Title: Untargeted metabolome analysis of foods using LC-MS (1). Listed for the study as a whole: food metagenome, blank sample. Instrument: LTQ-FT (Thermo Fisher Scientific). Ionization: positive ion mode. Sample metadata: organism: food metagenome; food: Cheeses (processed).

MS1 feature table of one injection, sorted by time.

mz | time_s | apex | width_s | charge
967.428 | 2862 | 7.4e5 | 60 | -
552.432 | 2862 | 6.4e5 | 28 | -
520.713 | 2862 | 4.2e5 | 25 | -
841.122 | 2862 | 3.2e5 | 28 | -
964.821 | 2866 | 9.1e5 | 36 | -
517.715 | 2866 | 6.8e5 | 114 | -
610.564 | 2871 | 5.7e5 | 82 | -
613.692 | 2888 | 4.6e5 | 52 | -
843.094 | 2903 | 1.3e6 | 118 | -
613.814 | 2903 | 1.2e6 | 37 | -
690.532 | 2903 | 1.2e6 | 46 | -
562.949 | 2903 | 9.6e5 | 160 | -
516.971 | 2903 | 8.2e5 | 164 | -
847.059 | 2903 | 7.1e5 | 36 | -
748.636 | 2903 | 7.0e5 | 97 | -
518.459 | 2903 | 6.8e5 | 59 | -
563.832 | 2903 | 5.5e5 | 103 | -
845.067 | 2903 | 4.9e5 | 41 | -
614.737 | 2908 | 8.9e5 | 129 | -
677.019 | 2908 | 7.1e5 | 62 | -
920.683 | 2908 | 4.9e5 | 43 | -
519.210 | 2911 | 8.6e5 | 89 | -
1120.599 | 2919 | 6.0e5 | 32 | -
675.746 | 2919 | 3.7e5 | 28 | -
562.070 | 2923 | 7.9e5 | 82 | -
964.821 | 2923 | 7.3e5 | 21 | -
517.716 | 2923 | 6.7e5 | 21 | -
562.510 | 2923 | 2.6e5 | 35 | -
641.863 | 2927 | 6.3e5 | 13 | -
537.287 | 2945 | 9.0e5 | 16 | 2
1133.915 | 2945 | 5.8e5 | 16 | -
614.839 | 2949 | 8.2e5 | 16 | -
896.818 | 2954 | 6.9e5 | 17 | 3
937.514 | 2957 | 9.0e5 | 16 | -
1021.048 | 2957 | 7.8e5 | 21 | -
1249.683 | 2957 | 7.2e5 | 16 | -
1104.568 | 2957 | 6.7e5 | 34 | 3
1250.019 | 2957 | 6.6e5 | 28 | -
960.034 | 2957 | 6.2e5 | 12 | -
959.025 | 2957 | 5.7e5 | 16 | -
